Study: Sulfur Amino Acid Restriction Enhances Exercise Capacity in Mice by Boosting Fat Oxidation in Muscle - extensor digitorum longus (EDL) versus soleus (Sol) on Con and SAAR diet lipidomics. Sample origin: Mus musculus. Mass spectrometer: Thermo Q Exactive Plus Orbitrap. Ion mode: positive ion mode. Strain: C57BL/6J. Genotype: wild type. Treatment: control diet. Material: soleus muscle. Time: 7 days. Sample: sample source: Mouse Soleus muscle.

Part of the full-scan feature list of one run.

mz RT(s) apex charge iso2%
790.536 762 6.0e5 1 -
741.550 762 5.7e5 1 -
412.341 762 4.2e5 - -
443.387 764 2.4e6 - -
411.361 764 2.3e6 1 -
746.676 764 2.1e6 1 16
789.726 764 1.9e6 - -
431.351 764 1.3e6 1 -
395.387 764 9.2e5 1 -
506.362 764 6.4e5 1 -
433.330 764 6.2e5 1 -
803.742 764 6.1e5 - -
768.754 764 5.8e5 1 -
749.532 765 2.8e6 1 11
771.513 765 1.6e6 1 13
780.530 765 9.5e5 1 -
726.484 765 5.2e5 1 -
561.560 765 4.7e5 1 -
518.456 765 3.6e5 1 -
739.480 765 3.2e5 - -
793.495 765 3.0e5 - -
728.521 767 2.8e6 1 -
681.427 767 2.2e6 1 12
768.532 767 1.3e6 1 16
866.589 767 7.5e5 1 -
754.517 767 5.0e5 1 -
798.542 767 3.3e5 1 -
774.707 768 1.6e6 - -
692.522 768 1.1e6 1 -
374.304 768 1.0e6 1 -
671.608 768 6.5e5 1 -
413.362 769 3.9e5 - -
674.287 769 3.6e5 - -
885.545 769 3.5e5 1 -
517.343 769 3.2e5 - -
880.589 771 1.5e6 1 17
651.534 771 9.2e5 1 -
603.534 771 8.8e5 1 -
445.403 771 8.6e5 - -
863.563 771 7.9e5 1 -
933.545 771 5.6e5 1 -
742.479 771 5.5e5 1 -
797.687 771 4.9e5 1 -
822.563 771 4.6e5 1 -
909.545 772 1.0e6 1 -
911.564 772 9.5e5 1 -
850.594 772 6.6e5 - -
717.613 772 6.4e5 - -
762.542 772 3.9e5 - -
887.563 774 2.8e6 1 16
627.533 774 2.5e6 1 8
752.519 774 1.9e6 1 -
584.524 774 5.0e5 1 -
742.537 774 4.7e5 1 -
594.581 774 4.4e5 1 -
385.345 775 6.3e5 1 -
766.537 775 3.7e5 1 -
850.534 776 7.7e5 1 -
666.427 776 4.7e5 1 -
366.372 778 2.1e6 1 -
679.448 778 1.6e6 1 10
782.546 778 1.5e6 1 15
649.401 778 1.2e6 1 -
776.520 778 6.8e5 1 -
355.320 778 5.3e5 1 -
812.557 778 4.8e5 1 -
777.611 778 4.2e5 - -
397.330 778 3.9e5 - -
447.419 778 3.4e5 - -
794.546 779 1.4e6 1 -
768.531 779 1.1e6 1 11
409.403 779 8.4e5 1 -
740.499 779 8.0e5 1 -
753.495 779 7.1e5 1 51
796.564 779 6.6e5 1 -
717.424 779 4.6e5 1 -
791.510 779 4.5e5 1 -
493.388 779 4.5e5 1 -
777.496 779 3.7e5 - -
389.268 779 3.1e5 - -
858.523 781 1.5e6 1 17
369.335 781 1.4e6 1 -
418.330 781 1.0e6 1 -
407.351 781 6.0e5 1 -
517.388 781 4.4e5 1 -
367.356 781 4.3e5 1 -
469.364 781 3.7e5 1 -
812.541 782 1.4e6 1 12
816.552 782 1.4e6 1 12
788.542 782 8.2e5 1 -
489.393 782 8.0e5 1 -
676.302 782 6.9e5 - -
846.562 782 6.5e5 1 -
721.584 782 4.4e5 1 -
718.536 783 2.3e6 1 11
752.759 783 1.2e6 1 -
766.775 783 4.9e5 1 -
610.576 783 3.7e5 1 -
808.582 785 8.7e5 1 20
792.573 785 6.5e5 1 -
723.707 785 6.4e5 1 -
764.759 785 6.3e5 1 -
738.743 785 5.2e5 1 -
644.466 786 4.9e5 1 -
840.572 786 3.6e5 1 -
613.270 787 1.9e6 1 -
688.490 787 6.6e5 1 -
862.605 787 4.4e5 1 -
704.167 787 4.1e5 1 -
805.279 787 3.9e5 1 -
647.642 787 3.7e5 - -
820.546 787 3.6e5 - -
736.489 789 2.7e6 1 10
837.572 789 1.0e6 1 -
934.615 789 3.4e5 1 -
906.605 790 8.1e5 1 -
834.562 790 6.7e5 1 -
842.507 790 4.7e5 1 -
889.578 790 3.8e5 1 -
629.549 790 3.8e5 - -
810.504 790 3.8e5 1 -
803.819 790 3.1e5 1 -
851.588 792 7.3e5 1 -
782.696 792 3.7e5 - -
536.612 792 3.2e5 1 -
743.676 793 3.1e6 1 13
786.744 793 2.0e6 1 16
723.578 793 9.7e5 1 -
384.325 793 9.3e5 1 -
839.562 793 5.3e5 - -
818.732 793 3.8e5 1 -
638.607 793 3.4e5 1 -
517.388 793 3.1e5 - -
758.711 794 2.9e6 1 14
730.680 794 2.6e6 1 13
411.382 794 7.5e5 1 -
618.511 794 7.1e5 1 -
767.675 794 6.5e5 1 -
386.340 794 4.4e5 1 -
553.389 796 1.5e6 1 -
447.346 796 1.2e6 1 -
383.351 796 5.9e5 - -
781.691 796 5.4e5 - -
830.732 796 5.1e5 1 -
844.747 796 4.0e5 1 -
491.481 796 3.6e5 - -
744.696 796 3.6e5 - -
508.508 796 3.5e5 1 -
716.664 796 3.2e5 1 -
867.584 797 1.8e6 1 18
802.739 797 8.6e5 1 24
850.557 797 6.3e5 1 -
630.511 797 5.0e5 1 -
951.683 797 3.6e5 - -
251.081 797 3.4e5 - -
490.388 797 3.1e5 - -
814.557 799 5.6e5 1 -
766.535 799 5.0e5 1 -
894.598 799 4.9e5 1 -
420.276 799 3.8e5 - -
427.377 799 3.0e5 - -
679.448 800 2.6e6 1 11
802.534 800 2.4e6 1 -
900.549 800 1.4e6 1 19
834.599 800 1.2e6 1 16
814.534 800 1.1e6 1 -
609.591 800 3.6e5 - -
987.619 800 3.2e5 1 -
784.487 801 7.9e5 1 -
866.588 801 5.6e5 - -
381.335 801 5.5e5 1 77
810.600 801 3.5e5 1 -
714.505 803 1.7e6 1 9
876.548 803 1.0e6 1 -
768.552 804 2.4e6 1 14
829.801 804 5.7e5 1 -
888.621 804 5.4e5 - -
831.333 805 9.0e5 1 17
842.061 805 3.9e5 2 -
764.556 807 8.4e5 1 -
519.513 807 6.2e5 1 -
868.525 807 5.6e5 1 -
491.408 808 1.2e6 1 -
829.815 808 4.9e5 1 -
889.626 808 3.1e5 - -
608.596 810 5.8e5 1 -
524.372 810 5.7e5 1 -
591.570 810 3.3e5 1 -
538.555 811 3.0e6 1 8
521.528 811 2.0e6 1 6
647.421 811 1.9e6 1 10
416.387 811 7.3e5 1 -
731.924 811 4.8e5 1 -
564.428 811 3.8e5 - -
368.351 811 3.2e5 - -
790.557 812 1.4e6 1 -
664.490 812 4.5e5 1 -
733.178 812 3.1e5 - -
489.440 814 4.8e5 1 -
700.571 815 6.3e5 - -
